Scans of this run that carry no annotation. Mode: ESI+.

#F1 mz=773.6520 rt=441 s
strong (>30%): 632.569 756.573 773.645
medium (5-30%): 184.073 264.269 313.273 576.571 589.560 615.566 658.542 738.619
weak (<5%): 292.299 363.287 364.293 365.296 385.272 392.293 393.296 394.293 558.562 623.500 631.566 641.511 697.470 730.560 730.586

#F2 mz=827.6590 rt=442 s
strong (>30%): 805.679 827.659
medium (5-30%): 644.589 768.588 817.637
weak (<5%): 184.073 197.080 655.569 796.584

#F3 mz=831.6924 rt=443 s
strong (>30%): 679.565 820.585 831.695
medium (5-30%): 184.073 762.599 802.631

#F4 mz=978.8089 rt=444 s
strong (>30%): 588.533 840.647 978.808
medium (5-30%): 184.072 413.267 655.566 831.689 840.562
weak (<5%): 679.571 820.582

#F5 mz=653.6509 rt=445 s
strong (>30%): 311.257 313.271 549.484 584.525 653.650
medium (5-30%): 88.112 548.542 567.500
weak (<5%): 264.268 285.242 339.289 566.552 584.361 584.392 584.446

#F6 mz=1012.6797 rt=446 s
strong (>30%): 748.622 1012.679
medium (5-30%): 184.073
weak (<5%): 829.605 953.601

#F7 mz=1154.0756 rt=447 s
strong (>30%): 588.531 748.617 1012.673 1154.074
medium (5-30%): 829.609 953.600

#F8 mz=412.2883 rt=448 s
strong (>30%): 59.051 395.265 412.285
medium (5-30%): 59.062 87.044 117.091 175.135 203.131 233.180 367.262
weak (<5%): 88.112 89.113 100.114 131.074 131.108 132.139 173.117 197.132 251.178 261.169 367.281

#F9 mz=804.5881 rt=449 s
strong (>30%): 770.604 804.599
medium (5-30%): 392.292 413.305 663.565 711.526
weak (<5%): 184.073 364.261 385.274 414.272 536.314 565.554 629.547 639.496 744.513 746.606 748.527

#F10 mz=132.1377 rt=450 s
strong (>30%): 86.098 132.138
medium (5-30%): 58.066 72.080
weak (<5%): 73.039 86.058 100.112 114.125 115.086

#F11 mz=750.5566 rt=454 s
strong (>30%): 721.509 750.559
medium (5-30%): 88.113
weak (<5%): 748.169

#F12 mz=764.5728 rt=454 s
strong (>30%): 750.561 764.577
medium (5-30%): 102.129 663.456
weak (<5%): 579.534 607.391 721.509

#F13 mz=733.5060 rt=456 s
strong (>30%): 565.557 685.435 706.570
medium (5-30%): 71.062 592.579 665.484 733.505
weak (<5%): 314.276 341.297 393.297 495.266 497.271 551.320 591.568 609.405

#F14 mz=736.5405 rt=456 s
strong (>30%): 565.555 685.434 706.570 733.591 736.551
medium (5-30%): 74.098 184.073 592.577 665.488 733.516
weak (<5%): 185.076 314.273 340.295 341.300 342.290 392.295 393.289 394.293 495.274 496.264 497.280 551.347 609.401 663.461

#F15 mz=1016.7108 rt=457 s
strong (>30%): 790.635 813.684 848.657 866.660 1016.719
medium (5-30%): 184.073 651.534 792.560
weak (<5%): 866.534

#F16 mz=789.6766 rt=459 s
strong (>30%): 184.073 641.587 782.604
medium (5-30%): 185.076 186.078
weak (<5%): 771.664 787.130

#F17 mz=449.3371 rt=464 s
strong (>30%): 59.063 149.023
medium (5-30%): 167.034 279.157 391.285 449.338
weak (<5%): 121.028

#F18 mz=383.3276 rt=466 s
strong (>30%): 301.142 352.358 383.332
medium (5-30%): 352.239
weak (<5%): 59.064 81.070 133.105 155.086 157.101 203.125 233.170 279.087 309.226 335.212 335.276 351.250 352.197 352.221 352.280 365.321

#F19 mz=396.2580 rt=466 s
strong (>30%): 301.140 383.331
medium (5-30%): 101.059 352.247 352.358 396.260
weak (<5%): 217.145 225.162 335.275 351.245 352.226 366.257 379.225 383.148 383.223 383.253

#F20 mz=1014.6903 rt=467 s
strong (>30%): 607.565 748.585 1014.695
medium (5-30%): 955.618
weak (<5%): 184.073 311.296 383.328 385.274 579.536 677.569 748.493 831.626

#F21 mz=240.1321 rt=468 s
strong (>30%): 143.153
medium (5-30%): 84.083 127.087 143.117 198.982 240.131
weak (<5%): 73.029 127.053

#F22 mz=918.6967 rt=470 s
strong (>30%): 184.072 633.575 774.601 813.684 918.694
medium (5-30%): 579.535 591.497 628.541 756.571
weak (<5%): 367.196 694.535 756.611 795.680

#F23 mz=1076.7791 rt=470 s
strong (>30%): 1018.723 1040.710 1076.778
medium (5-30%): 857.644 981.636
weak (<5%): 184.072

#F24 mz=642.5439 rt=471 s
strong (>30%): 313.275 385.276 551.503 642.537
medium (5-30%): 240.267 569.506 625.528
weak (<5%): 311.243 569.328 569.398 569.563

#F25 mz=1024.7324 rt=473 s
strong (>30%): 833.714 1024.739
medium (5-30%): 184.073
weak (<5%): 841.674 965.666

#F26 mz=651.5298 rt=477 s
strong (>30%): 387.292 617.518 633.491 644.539 651.539
medium (5-30%): 311.239 361.276 616.569 627.538
weak (<5%): 293.226 385.279 609.530 633.413 633.574 644.454

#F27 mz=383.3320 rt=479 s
strong (>30%): 301.141 366.264 383.332
medium (5-30%): 149.023 279.092 380.279
weak (<5%): 59.049 59.068 81.073 115.076 117.072 133.091 135.117 145.102 147.116 157.102 163.147 195.125 232.159 251.044 325.295 337.215 337.250 337.280 345.215 363.304 365.321 366.197 366.368 380.184 380.211 380.238 380.317 380.387

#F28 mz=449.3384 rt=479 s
strong (>30%): 59.063 383.329
medium (5-30%): 301.142 366.265 380.278 449.336
weak (<5%): 279.088 383.161 383.244

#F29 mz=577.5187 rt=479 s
strong (>30%): 383.330 449.337 577.518
medium (5-30%): 264.268 301.138 366.262
weak (<5%): 121.101 135.117 137.133 205.089 265.268 265.285 279.092 337.228 365.319 366.226 380.266 380.290 383.149 383.224 383.242 383.278 449.253 449.298 449.395 449.446 559.579

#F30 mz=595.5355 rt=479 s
strong (>30%): 301.140
medium (5-30%): 264.267 265.269 383.328 449.331 577.521 577.567 579.291 579.537
weak (<5%): 366.260 559.557

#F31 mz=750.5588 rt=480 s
strong (>30%): 341.306 750.557
medium (5-30%): 88.112 361.275 608.399 627.545 645.553 662.571 664.455 668.531 707.494 707.695
weak (<5%): 184.070 203.180 269.228 285.275 287.237 429.246 440.202 495.258 496.271 552.318 552.337 602.591 627.518 667.521 681.476 681.601 681.644 681.676 707.548 707.592 707.628 748.169

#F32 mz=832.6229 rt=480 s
strong (>30%): 668.527 750.549 832.618
medium (5-30%): 341.305 385.276 627.539 664.458 707.695 776.559
weak (<5%): 361.271 392.293 496.271 552.336 608.399 645.537 662.566 667.519 707.496 707.546

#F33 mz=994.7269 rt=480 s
strong (>30%): 832.620 994.723
medium (5-30%): 184.073 668.527 750.555 776.557
weak (<5%): 341.305 361.281 385.272 392.292 608.387 627.533 635.542 645.535 662.577 664.449 707.501 707.698

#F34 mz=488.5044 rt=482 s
strong (>30%): 149.022 391.286 478.389
medium (5-30%): 107.071 167.035 279.158 289.272 488.503
weak (<5%): 89.058 303.294 460.482 468.158 476.882 478.321

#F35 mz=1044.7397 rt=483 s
strong (>30%): 1044.744
medium (5-30%): 184.072 667.526 684.202 703.598
weak (<5%): 239.097 355.072 359.028 418.999 429.088 684.509 684.575

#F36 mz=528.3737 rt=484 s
strong (>30%): 149.023 341.303
medium (5-30%): 341.092 528.375
weak (<5%): 167.084 175.141 209.084 285.286 511.343 511.356

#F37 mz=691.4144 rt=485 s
strong (>30%): 413.267 628.601 678.652 683.498
medium (5-30%): 262.253 301.142 610.598 642.581 646.556 646.610 691.414
weak (<5%): 280.264 598.599 602.596 603.552 678.476 678.542 683.646 684.203

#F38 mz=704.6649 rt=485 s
strong (>30%): 413.267 683.506 704.666
medium (5-30%): 59.063 301.142 628.608 642.587 646.610 678.653 691.422 691.532
weak (<5%): 262.252 610.611 646.531 646.558 678.472 678.543 683.353 683.612 684.215 691.616

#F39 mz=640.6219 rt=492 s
strong (>30%): 310.308 593.598 622.613 640.616
medium (5-30%): 282.279 300.290 309.325 327.337 380.277 492.393 593.353 593.439 593.541
weak (<5%): 251.048 264.269 307.107 318.301 363.181 457.266 475.277 475.312 492.419 492.510 492.528 507.353 515.529 575.544 593.335 593.378 593.491 604.626 623.304 623.570 623.595

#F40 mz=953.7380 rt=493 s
strong (>30%): 593.594 622.610 640.619 651.652
medium (5-30%): 264.267 300.294 310.311 327.336 492.406 623.512 640.553 651.416 651.509 651.543 651.613 837.688 838.693
weak (<5%): 59.063 261.117 309.330 380.227 380.277 419.229 475.292 492.318 591.537 593.356 593.520 604.585 622.647 623.573 623.607 633.594 634.606 640.489 651.374

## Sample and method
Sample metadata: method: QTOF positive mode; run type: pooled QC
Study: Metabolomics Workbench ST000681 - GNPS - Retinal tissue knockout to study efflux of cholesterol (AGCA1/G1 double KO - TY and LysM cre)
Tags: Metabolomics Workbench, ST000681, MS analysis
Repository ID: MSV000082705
